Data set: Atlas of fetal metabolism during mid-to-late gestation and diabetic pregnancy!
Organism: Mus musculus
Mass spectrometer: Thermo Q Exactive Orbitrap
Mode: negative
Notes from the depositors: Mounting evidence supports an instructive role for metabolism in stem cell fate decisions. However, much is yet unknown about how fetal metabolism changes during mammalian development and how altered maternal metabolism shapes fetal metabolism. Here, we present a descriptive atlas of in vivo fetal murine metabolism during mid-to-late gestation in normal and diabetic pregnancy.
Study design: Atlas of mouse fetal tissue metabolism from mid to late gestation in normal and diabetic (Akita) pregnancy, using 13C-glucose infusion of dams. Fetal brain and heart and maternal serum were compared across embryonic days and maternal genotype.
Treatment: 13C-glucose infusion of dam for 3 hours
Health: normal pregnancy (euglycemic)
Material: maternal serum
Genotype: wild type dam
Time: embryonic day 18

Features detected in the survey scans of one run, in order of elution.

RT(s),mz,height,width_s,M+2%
643,135.943,2.3e4,357,-
643,131.070,1.9e4,402,-
643,163.060,1.7e4,125,-
643,110.023,1.5e4,389,-
643,127.013,1.3e4,159,-
646,190.949,4.2e5,23,-
646,405.014,3.7e5,20,-
646,405.027,3.7e5,17,-
646,191.086,2.3e5,20,-
646,191.006,2.1e5,17,-
646,406.017,2.1e5,20,-
646,406.030,1.9e5,17,-
646,191.036,1.6e5,17,-
646,217.014,1.5e5,20,-
646,597.040,1.5e5,13,-
646,126.987,1.5e5,17,10
646,190.981,1.3e5,17,-
646,598.043,1.3e5,13,-
646,407.033,1.1e5,17,-
646,190.999,1.1e5,17,-
646,407.020,1.1e5,17,-
646,599.047,1.1e5,13,-
646,191.004,1.1e5,17,-
646,191.002,1.1e5,24,-
646,246.976,1.0e5,24,-
646,191.952,1.0e5,20,-
646,502.990,9.3e4,13,-
646,191.059,7.8e4,17,-
646,600.050,7.3e4,13,-
646,234.009,6.5e4,20,-
646,408.023,6.5e4,17,-
646,168.998,6.5e4,20,-
646,408.037,6.1e4,17,-
646,192.954,5.6e4,20,-
646,426.983,5.4e4,13,-
646,95.005,5.3e4,17,-
646,503.994,5.0e4,13,-
646,427.008,4.3e4,20,64
646,218.018,4.1e4,13,-
646,427.985,4.1e4,13,-
646,402.106,3.7e4,20,-
646,619.023,3.5e4,13,-
646,84.020,3.2e4,17,-
646,127.990,3.0e4,13,-
646,409.027,3.0e4,13,-
646,171.065,2.9e4,24,-
646,420.991,2.8e4,17,-
646,524.972,2.7e4,17,-
646,228.965,2.4e4,13,-
646,252.968,2.4e4,24,-
646,193.957,2.2e4,17,-
646,428.989,1.9e4,13,-
646,144.998,1.8e4,20,-
646,246.938,1.8e4,17,-
646,170.001,1.8e4,17,-
646,88.002,1.7e4,237,-
646,157.060,1.7e4,399,-
646,169.086,1.6e4,202,-
646,312.942,1.3e4,20,-
649,112.010,5.0e5,23,-
649,191.045,4.5e5,23,-
649,213.000,3.1e5,34,-
649,252.980,9.9e4,31,-
649,175.023,9.6e4,20,-
649,426.995,9.3e4,24,-
649,190.996,6.3e4,24,-
649,427.998,5.3e4,30,-
649,215.007,4.0e4,31,-
649,157.085,2.8e4,412,-
649,424.075,1.9e4,13,-
649,144.065,1.7e4,308,-
649,167.052,1.2e4,37,-
649,99.007,1.2e4,28,-
652,310.977,1.0e5,31,-
652,182.990,9.5e4,31,-
652,189.123,8.7e4,21,-
652,214.003,8.2e4,38,-
652,228.974,3.8e4,31,-
652,184.988,3.4e4,58,-
652,338.987,3.1e4,24,-
652,281.248,2.3e4,107,-
652,424.088,2.0e4,34,-
652,169.011,2.0e4,27,-
652,311.968,1.7e4,17,-
652,448.978,1.4e4,17,-
652,250.956,1.2e4,32,-
652,80.010,1.1e4,110,-
656,345.077,1.2e5,17,17
656,182.896,8.3e4,60,-
656,234.982,7.6e4,38,-
656,367.059,4.9e4,21,-
656,332.947,4.4e4,38,-
656,332.959,4.2e4,31,-
656,443.054,2.7e4,17,-
656,408.942,2.2e4,34,-
656,408.954,2.1e4,21,-
656,430.923,2.1e4,17,-
656,368.062,2.1e4,18,-
656,211.105,1.6e4,17,-
656,361.055,1.3e4,14,-
656,354.929,1.2e4,39,-
656,96.979,1.1e4,127,-
660,131.081,4.7e5,21,-
660,171.073,5.5e4,18,-
660,184.951,2.6e4,46,-
660,246.990,2.3e4,21,-
660,209.071,1.3e4,14,-
660,407.051,1.3e4,14,-
660,255.044,1.1e4,14,-
663,182.936,1.0e5,43,-
663,251.040,8.6e4,21,-
663,189.072,7.6e4,21,-
663,194.945,5.5e4,87,-
663,205.049,3.3e4,21,-
663,251.028,2.9e4,18,-
663,176.934,2.4e4,97,-
663,229.064,2.1e4,18,-
663,273.022,2.0e4,18,-
663,161.092,2.0e4,21,-
663,271.022,1.5e4,18,-
663,198.072,1.4e4,21,-
663,295.036,1.4e4,29,-
663,267.005,1.4e4,14,-
663,291.020,1.3e4,18,-
663,254.912,1.3e4,87,-
663,370.999,1.2e4,14,-
663,100.039,1.1e4,317,-
667,184.931,3.8e4,58,-
667,274.975,1.4e4,28,-
667,198.916,1.2e4,84,-
670,182.955,8.0e4,209,-
670,117.018,5.5e4,440,-
670,237.090,1.2e4,100,-
673,182.955,8.2e4,201,-
673,187.119,3.5e4,25,-
673,184.895,1.5e4,21,-
673,123.945,1.5e4,21,-
677,129.999,1.5e4,392,-
677,226.953,1.1e4,313,-
681,386.032,2.1e4,18,-
681,261.006,1.3e4,18,-
684,159.112,1.1e5,22,-
684,279.072,5.3e4,22,-
684,182.930,3.5e4,40,-
684,217.103,3.5e4,22,-
684,199.105,2.9e4,22,-
684,243.095,2.0e4,18,-
684,301.053,1.7e4,22,-
684,134.971,1.7e4,54,-
684,279.059,1.6e4,22,-
684,233.081,1.5e4,22,-
684,257.096,1.3e4,14,-
684,164.894,1.3e4,21,-
684,265.077,1.2e4,14,-
688,240.869,4.3e4,25,-
688,264.951,3.6e4,101,-
688,238.869,3.3e4,21,-
688,162.892,3.1e4,29,-
688,237.870,2.7e4,25,-
688,234.871,2.4e4,29,-
688,160.891,2.2e4,29,-
688,156.893,1.9e4,29,-
688,159.892,1.9e4,29,-
688,242.872,1.7e4,25,-
688,239.870,1.6e4,25,-
688,236.869,1.6e4,21,-
688,161.892,1.4e4,25,-
688,134.924,1.1e4,46,-
688,158.892,1.1e4,21,-
691,248.022,3.7e4,22,-
691,328.924,3.2e4,57,-
691,222.914,2.8e4,43,-
691,196.927,2.5e4,57,-
691,158.974,1.9e4,47,-
691,236.920,1.2e4,46,-
691,204.032,1.1e4,21,-
691,214.938,1.1e4,46,-
695,158.942,7.5e4,57,-
695,118.950,7.3e4,64,-
695,156.941,7.2e4,54,-
695,250.947,3.9e4,61,-
695,152.925,2.7e4,61,-
695,254.918,2.2e4,47,-
695,174.916,2.0e4,54,-
695,268.070,2.0e4,47,-
695,216.914,1.2e4,39,-
695,264.907,1.2e4,32,-
695,258.891,1.1e4,39,-
699,188.938,6.3e4,50,-
699,136.948,6.0e4,54,-
699,176.941,5.5e4,50,-
699,224.914,3.9e4,47,-
699,204.912,3.2e4,50,-
699,138.940,2.8e4,64,-
699,132.983,2.7e4,47,-
699,246.929,2.7e4,32,-
699,192.918,2.6e4,50,-
699,180.951,2.1e4,57,-
699,286.012,2.0e4,61,-
699,314.885,1.6e4,43,-
